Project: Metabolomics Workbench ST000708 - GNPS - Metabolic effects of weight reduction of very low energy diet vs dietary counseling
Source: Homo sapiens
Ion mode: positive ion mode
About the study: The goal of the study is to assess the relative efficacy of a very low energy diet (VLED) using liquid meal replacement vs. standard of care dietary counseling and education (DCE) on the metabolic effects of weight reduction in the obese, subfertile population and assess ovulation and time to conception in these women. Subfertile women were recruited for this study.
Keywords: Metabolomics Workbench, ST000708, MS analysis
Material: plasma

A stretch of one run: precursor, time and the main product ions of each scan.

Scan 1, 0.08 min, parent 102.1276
++++ (>60%): [60.045]
+++ (25-60%): [102.124]
++ (5-25%): [60.082]

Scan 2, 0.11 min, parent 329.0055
++++ (>60%): [98.984,329.004]
+++ (25-60%): [174.989]
++ (5-25%): [80.974,176.987,177.001,250.995,252.995]
+ (<5%): [100.987,178.967,268.922]

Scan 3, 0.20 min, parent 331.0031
++++ (>60%): [98.980]
+++ (25-60%): [149.016,176.980,252.985,314.133]
++ (5-25%): [91.050,92.054,150.021,174.983,206.083,254.984]
+ (<5%): [80.971,205.078,270.895]

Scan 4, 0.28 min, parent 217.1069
++++ (>60%): [98.977,157.021,217.104]
+++ (25-60%): [114.917,173.072]
++ (5-25%): [83.054,98.989,111.046,115.969,155.070,156.924,158.005,158.944,186.098]

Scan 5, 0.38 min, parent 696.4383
++++ (>60%): [696.432]
++ (5-25%): [292.874,498.883,516.844,516.874,598.888,679.423]
+ (<5%): [114.894,218.940,236.918,316.917,318.923,500.696,679.365]

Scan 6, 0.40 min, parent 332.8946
++++ (>60%): [136.940,234.916]
+++ (25-60%): [332.894]

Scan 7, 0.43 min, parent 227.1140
++++ (>60%): [110.072,156.075,210.088,227.115]
+++ (25-60%): [143.084,167.110]
++ (5-25%): [56.052,93.043,114.891,121.098,122.074,138.060,185.091,209.152]

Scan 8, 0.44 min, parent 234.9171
++++ (>60%): [136.940]
+++ (25-60%): [234.916]
+ (<5%): [179.106]

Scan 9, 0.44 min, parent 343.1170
++++ (>60%): [176.875,178.875]
+++ (25-60%): [96.925,261.108,298.871]
++ (5-25%): [160.894,162.898,163.074,213.070,245.100,245.114,260.925,261.031]
+ (<5%): [139.016]

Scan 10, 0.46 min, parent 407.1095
++++ (>60%): [407.115]
+++ (25-60%): [160.901,300.937,390.180,390.198]
++ (5-25%): [105.072,121.066,122.061,138.935,176.870,282.821,318.992,325.151,390.211]

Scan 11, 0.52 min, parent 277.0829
++++ (>60%): [277.083]
+++ (25-60%): [98.977,157.018,216.984]
+ (<5%): [137.062,156.928,158.997]

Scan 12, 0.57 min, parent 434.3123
++++ (>60%): [417.217,434.310]
++ (5-25%): [59.062,119.085,120.088,135.080]
+ (<5%): [121.093,136.084,137.086,281.133,283.133,283.146,376.249,399.221]

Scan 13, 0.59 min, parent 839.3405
++++ (>60%): [453.166]
+++ (25-60%): [425.134,463.364,464.365]
++ (5-25%): [839.334]

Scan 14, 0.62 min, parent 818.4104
++++ (>60%): [415.211]
+++ (25-60%): [387.178,432.238]
++ (5-25%): [119.086,404.195]
+ (<5%): [281.140,404.211,404.237]

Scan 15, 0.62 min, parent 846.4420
++++ (>60%): [415.213]
+++ (25-60%): [432.240,846.442]
++ (5-25%): [119.085,281.134]
+ (<5%): [135.083,295.116,766.560]

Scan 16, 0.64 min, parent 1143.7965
++++ (>60%): [376.255,393.283,768.543]
++ (5-25%): [751.482,751.508,1143.788]
+ (<5%): [1081.686]

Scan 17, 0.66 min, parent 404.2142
++++ (>60%): [331.131,387.193]
++ (5-25%): [175.015,275.067,404.218]
+ (<5%): [105.070,231.077]

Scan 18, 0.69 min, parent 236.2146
++++ (>60%): [86.098,87.101]
++ (5-25%): [58.068]
+ (<5%): [59.071]

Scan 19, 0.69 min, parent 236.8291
++++ (>60%): [86.097,87.101]
++ (5-25%): [58.067,88.105]
+ (<5%): [98.982]

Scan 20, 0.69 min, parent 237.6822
++++ (>60%): [86.097,87.100]
+++ (25-60%): [88.105]
++ (5-25%): [58.069]

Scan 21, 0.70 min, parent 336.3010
++++ (>60%): [235.181]
++ (5-25%): [86.097,102.128]
+ (<5%): [336.300]

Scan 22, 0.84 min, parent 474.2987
++++ (>60%): [474.296]
+++ (25-60%): [88.113]
++ (5-25%): [415.217,457.279]
+ (<5%): [59.062,111.043,119.087,129.060,331.132,388.201,439.261,439.392,457.217,457.236]

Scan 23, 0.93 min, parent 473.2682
++++ (>60%): [473.265]
+++ (25-60%): [331.131,387.193]
++ (5-25%): [59.062,175.017,331.154,353.160]
+ (<5%): [88.125,308.955,353.033,408.750,410.946,413.071,413.156]

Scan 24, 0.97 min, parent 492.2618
++++ (>60%): [363.168,419.239,475.298]
+++ (25-60%): [88.112,251.048,307.108]
++ (5-25%): [102.125,363.190,371.967,387.962,475.326]
+ (<5%): [107.090,309.910,448.025]

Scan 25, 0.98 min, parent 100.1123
++++ (>60%): [55.057,83.087,100.113]
+ (<5%): [53.041,58.066]

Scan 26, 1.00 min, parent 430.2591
++++ (>60%): [88.114,430.261]
++ (5-25%): [100.110,247.931,370.065]
+ (<5%): [102.128,283.059]

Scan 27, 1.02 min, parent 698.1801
++++ (>60%): [638.156]
+++ (25-60%): [698.177]
++ (5-25%): [521.137,594.171,656.170]
+ (<5%): [498.159]

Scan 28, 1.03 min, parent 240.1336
++++ (>60%): [240.135]
+++ (25-60%): [85.041,127.086]
++ (5-25%): [149.025,198.089,198.121]
+ (<5%): [113.075,115.012,139.084,180.972,180.983,198.077]

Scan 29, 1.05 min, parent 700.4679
++++ (>60%): [700.463]
++ (5-25%): [133.086,247.206,691.953,691.978]
+ (<5%): [89.064,177.107,219.125,221.137,291.235,640.158,669.923,692.452]

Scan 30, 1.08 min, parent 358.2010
++++ (>60%): [341.093]
+++ (25-60%): [256.962]
++ (5-25%): [152.061]
+ (<5%): [149.024,153.075,166.073,229.043,235.954,265.067,274.973,297.992,313.131,317.024]

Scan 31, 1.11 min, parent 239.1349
++++ (>60%): [105.036,127.051,155.051,163.074,197.094]
+++ (25-60%): [152.073,154.080,155.038,170.078,180.976]
++ (5-25%): [59.052,84.048,84.082,155.084]

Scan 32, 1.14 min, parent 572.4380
++++ (>60%): [572.434]
++ (5-25%): [184.072,555.412]
+ (<5%): [89.063,133.087,177.108,185.194,227.198,229.212,273.238,393.082,415.239,449.147,449.164]

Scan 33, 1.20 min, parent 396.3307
++++ (>60%): [379.303,396.336]
++ (5-25%): [89.061,127.090,133.084,177.120,239.145,239.165,275.957,378.100,379.279,379.328]
+ (<5%): [73.068,141.159]

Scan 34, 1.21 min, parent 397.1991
++++ (>60%): [397.198]
+++ (25-60%): [232.906,256.960,380.308]
++ (5-25%): [133.061,216.934,216.951,263.134,317.020]
+ (<5%): [274.939,274.955]

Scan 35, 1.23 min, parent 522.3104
++++ (>60%): [319.196,463.233,522.308]
+++ (25-60%): [184.071]
++ (5-25%): [182.989,317.184,504.304]
+ (<5%): [182.995,185.079,186.078,186.087,237.085,403.213]

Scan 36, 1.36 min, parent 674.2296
++++ (>60%): [614.180]
+++ (25-60%): [616.175]
++ (5-25%): [674.223]
+ (<5%): [555.168,557.150,557.181]

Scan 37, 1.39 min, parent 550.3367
++++ (>60%): [550.338]
+++ (25-60%): [184.074]
++ (5-25%): [185.076,186.077,533.250]
+ (<5%): [119.085,125.004,185.094,342.141,386.119,399.175,439.225,490.158,504.246]

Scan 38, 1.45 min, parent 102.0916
++++ (>60%): [60.047,102.093]
++ (5-25%): [60.084]
+ (<5%): [58.067]

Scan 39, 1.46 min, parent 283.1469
++++ (>60%): [114.960]
+++ (25-60%): [96.955,102.967,171.020,227.088,253.099]
++ (5-25%): [152.053,163.028,178.887,223.054,224.099]
+ (<5%): [197.105]

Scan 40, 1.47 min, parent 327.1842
++++ (>60%): [267.163]
+++ (25-60%): [98.984,174.991,251.001,327.189]
++ (5-25%): [153.065,215.023]
+ (<5%): [133.030,151.050,152.062,155.077,175.021,233.033]

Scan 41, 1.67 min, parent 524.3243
++++ (>60%): [524.327]
+++ (25-60%): [321.212,465.251]
++ (5-25%): [182.996,184.072]
+ (<5%): [98.977,200.058,339.221,363.214,405.231,405.250,421.260,464.296,522.659]

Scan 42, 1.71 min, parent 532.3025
++++ (>60%): [391.284,473.263]
+++ (25-60%): [327.290]
++ (5-25%): [146.982]
+ (<5%): [86.096,277.210,349.265]

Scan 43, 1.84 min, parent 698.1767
++++ (>60%): [638.156]
+++ (25-60%): [698.180]
++ (5-25%): [521.139,594.168]
+ (<5%): [498.152,656.167]

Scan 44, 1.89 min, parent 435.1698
++++ (>60%): [435.173]
+++ (25-60%): [228.999]
++ (5-25%): [147.027,165.034,183.038,229.029,379.108]
+ (<5%): [117.003,117.013,159.017,183.052]

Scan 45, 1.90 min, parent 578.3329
++++ (>60%): [578.335]
+++ (25-60%): [435.179,496.748]
++ (5-25%): [88.114,104.106,529.322,548.294]
+ (<5%): [459.217,548.342]

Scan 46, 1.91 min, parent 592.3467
++++ (>60%): [592.345]
++ (5-25%): [104.108,437.171,473.273,532.335]
+ (<5%): [102.125,266.057,266.085,417.226,533.278]

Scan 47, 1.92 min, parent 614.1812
++++ (>60%): [614.181]
++ (5-25%): [473.265,532.334,555.164]
+ (<5%): [133.083,177.113,415.254,451.213,496.143,511.229,511.250,554.309,555.206,612.248]

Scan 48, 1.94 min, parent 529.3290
++++ (>60%): [529.330]
++ (5-25%): [104.108,492.341]
+ (<5%): [162.945,240.099,316.951,327.293,433.202,445.198,445.233,492.273,492.367,499.792,499.838]

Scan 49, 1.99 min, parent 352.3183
++++ (>60%): [352.322]
+++ (25-60%): [335.294]
++ (5-25%): [81.072,109.100,317.283]
+ (<5%): [59.059,67.055,95.087,107.084,127.087,209.150,231.921,310.181,334.305]

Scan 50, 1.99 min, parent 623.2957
++++ (>60%): [623.299]
+++ (25-60%): [507.253]
++ (5-25%): [104.108,492.337,492.356,563.278,605.296]
+ (<5%): [222.088,297.020,430.167,448.172,504.203,504.216,593.217]

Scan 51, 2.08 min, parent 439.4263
++++ (>60%): [88.114,439.424]
++ (5-25%): [214.956,239.150,267.283,285.301,319.191,352.322,365.262,379.176,379.214,421.288]
+ (<5%): [379.244,422.347]

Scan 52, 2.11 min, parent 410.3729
++++ (>60%): [410.374]
+++ (25-60%): [59.062]
++ (5-25%): [375.289]
+ (<5%): [88.113]

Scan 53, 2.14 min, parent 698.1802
++++ (>60%): [638.155]
+++ (25-60%): [594.162,698.176]
++ (5-25%): [521.138]
+ (<5%): [656.149,656.174]

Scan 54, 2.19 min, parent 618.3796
++++ (>60%): [618.378]
+++ (25-60%): [559.168]
++ (5-25%): [88.113]
+ (<5%): [499.148,500.156,558.165,558.439]

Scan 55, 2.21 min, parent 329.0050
++++ (>60%): [98.985,329.004]
+++ (25-60%): [174.994,176.991,252.999]
++ (5-25%): [80.975,250.998]
+ (<5%): [177.017,251.010,252.206,297.162]

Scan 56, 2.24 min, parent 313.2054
++++ (>60%): [91.054,149.024]
+++ (25-60%): [205.086,295.192]
++ (5-25%): [239.069]
+ (<5%): [65.041,121.025,252.996,295.215,313.208]

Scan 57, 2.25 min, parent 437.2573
++++ (>60%): [377.197]
++ (5-25%): [295.196]
+ (<5%): [377.229,395.245]

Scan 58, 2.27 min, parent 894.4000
++++ (>60%): [638.158,894.398]
++ (5-25%): [521.139,594.166,656.175]

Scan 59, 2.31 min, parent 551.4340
++++ (>60%): [295.194,551.437]
++ (5-25%): [387.134,431.137]
+ (<5%): [431.117,431.243,491.129,491.149,491.198]

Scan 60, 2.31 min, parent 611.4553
++++ (>60%): [295.194,551.431]
++ (5-25%): [355.063,356.067,491.129,551.160,611.458]
+ (<5%): [267.992,355.214,453.197,524.370,551.196,553.186,594.477]

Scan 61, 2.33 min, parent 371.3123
++++ (>60%): [59.064,101.060,111.043,129.052,371.312]
+++ (25-60%): [241.179,266.999,294.189,311.183,354.304]
++ (5-25%): [69.084,83.050,247.244,355.075]

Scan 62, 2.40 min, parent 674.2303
++++ (>60%): [614.180]
+++ (25-60%): [616.174]
++ (5-25%): [674.228]
+ (<5%): [555.160,557.162,638.166]

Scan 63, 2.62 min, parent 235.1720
++++ (>60%): [235.170]
++ (5-25%): [86.098,179.106,218.110]
+ (<5%): [57.074,58.067,98.981,112.052,128.069,132.886,156.074,216.950,218.184]

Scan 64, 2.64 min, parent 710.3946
++++ (>60%): [710.391]
+++ (25-60%): [650.137]
++ (5-25%): [74.099,581.237,637.301]
+ (<5%): [393.088,525.174,590.168,666.119]

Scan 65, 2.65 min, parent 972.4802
++++ (>60%): [637.304]
++ (5-25%): [581.242,638.306,654.332,972.480]
+ (<5%): [525.177,655.339]

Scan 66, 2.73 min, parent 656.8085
++++ (>60%): [637.304,639.311]
+++ (25-60%): [581.243,583.249,640.315]
++ (5-25%): [525.174,527.183,582.243,584.251,616.181,638.306,654.333,656.799]
+ (<5%): [526.174]

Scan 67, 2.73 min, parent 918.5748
++++ (>60%): [637.306,918.581]
+++ (25-60%): [581.242]
+ (<5%): [282.275]

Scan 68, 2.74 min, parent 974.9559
++++ (>60%): [637.299,659.284]
+++ (25-60%): [654.317,974.962]
++ (5-25%): [581.223,617.175,638.315,913.129,944.493]
+ (<5%): [855.097,931.173]

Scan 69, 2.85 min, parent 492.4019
++++ (>60%): [363.170,475.296]
+++ (25-60%): [307.108,419.234]
++ (5-25%): [102.128,251.044,307.132,473.800,492.406]
+ (<5%): [88.112,363.204,397.080,411.101,430.117]

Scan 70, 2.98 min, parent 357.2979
++++ (>60%): [357.293]
+++ (25-60%): [255.961,265.252,296.954,339.291,340.365]
++ (5-25%): [81.069,88.114,98.979,148.900,192.908,247.243,256.965,340.329]

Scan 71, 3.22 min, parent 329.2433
++++ (>60%): [329.243]
+++ (25-60%): [98.985]
++ (5-25%): [174.992,176.990,252.995]
+ (<5%): [80.974,85.106,251.003,253.019,270.172,312.293]

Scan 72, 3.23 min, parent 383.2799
++++ (>60%): [323.225]

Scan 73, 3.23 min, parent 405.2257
++++ (>60%): [323.224]
+++ (25-60%): [327.280]

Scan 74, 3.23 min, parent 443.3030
++++ (>60%): [323.226]
+++ (25-60%): [309.208]
++ (5-25%): [383.247]
+ (<5%): [341.236]

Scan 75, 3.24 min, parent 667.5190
++++ (>60%): [667.518]
++ (5-25%): [309.209,323.225,607.494]
+ (<5%): [323.260,383.248,607.539,607.557]

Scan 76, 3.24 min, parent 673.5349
++++ (>60%): [329.241,673.536]
++ (5-25%): [367.280,389.260,613.501,613.529]
+ (<5%): [616.163]

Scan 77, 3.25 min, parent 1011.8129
++++ (>60%): [667.514,1011.811]
++ (5-25%): [309.211,727.543,951.703]
+ (<5%): [401.251,653.504,951.749]

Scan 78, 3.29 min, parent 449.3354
++++ (>60%): [389.256,449.334]
+++ (25-60%): [59.062,367.281]
++ (5-25%): [393.065]
+ (<5%): [104.989,405.242,405.279,407.268,408.211,431.339]

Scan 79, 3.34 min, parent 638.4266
++++ (>60%): [638.427]
++ (5-25%): [59.063,354.191,582.289]
+ (<5%): [298.121,353.181,518.187,526.203,534.214,578.188,578.225,582.230,582.271,636.381]

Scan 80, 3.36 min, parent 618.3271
++++ (>60%): [618.329]
+++ (25-60%): [559.166]
+ (<5%): [496.216,498.192,499.153,500.155,530.122,557.161,558.133,558.168,558.193,559.208,616.200]

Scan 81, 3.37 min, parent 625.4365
++++ (>60%): [521.208,527.393,536.842]
++ (5-25%): [521.183,521.231,561.442,565.207,607.324]

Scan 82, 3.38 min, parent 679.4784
++++ (>60%): [619.186,679.482]
++ (5-25%): [100.112,184.076,617.111,618.177,618.192]
+ (<5%): [100.122,619.510]

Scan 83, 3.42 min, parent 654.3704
++++ (>60%): [637.338]
++ (5-25%): [353.186,581.276,654.366]
+ (<5%): [525.218]

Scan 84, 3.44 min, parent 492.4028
++++ (>60%): [102.128,492.404]
+++ (25-60%): [363.171,475.298]
++ (5-25%): [149.022,251.048,307.111,419.233]
+ (<5%): [60.084,100.112,391.281,409.235]

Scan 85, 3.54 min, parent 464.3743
++++ (>60%): [74.098,464.377]
+++ (25-60%): [223.060,429.078,431.086]
++ (5-25%): [74.108,88.113,127.083,147.063,343.036,446.348,447.112]

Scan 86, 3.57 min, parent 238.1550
++++ (>60%): [238.154]
+++ (25-60%): [84.081,196.142,221.149]
++ (5-25%): [88.115,112.051,127.085,154.065,154.098,165.087,178.096,179.123,196.113,196.923]

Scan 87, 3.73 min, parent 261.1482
++++ (>60%): [98.975]
+++ (25-60%): [141.001,159.031,160.034,201.014]
++ (5-25%): [99.977,140.003,140.963,159.997,201.058]

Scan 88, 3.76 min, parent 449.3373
++++ (>60%): [59.063,449.336]

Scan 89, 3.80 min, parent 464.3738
++++ (>60%): [74.098,464.369]
+++ (25-60%): [343.020,447.116]
++ (5-25%): [88.114,148.063,209.025,341.024,423.322,431.094,447.143,447.343]
+ (<5%): [73.051,207.025]

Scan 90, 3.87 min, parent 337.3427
++++ (>60%): [320.303]
+++ (25-60%): [302.291]
++ (5-25%): [69.071,81.072,83.087,95.087,216.949]
+ (<5%): [55.058,67.055,109.103,122.104,128.108,137.134,255.252]

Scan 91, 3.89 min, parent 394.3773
++++ (>60%): [149.023,150.026,151.028,394.382]
+++ (25-60%): [59.062,152.032]
++ (5-25%): [113.131,168.037,169.046,195.123,229.936,281.167,359.277,377.348]
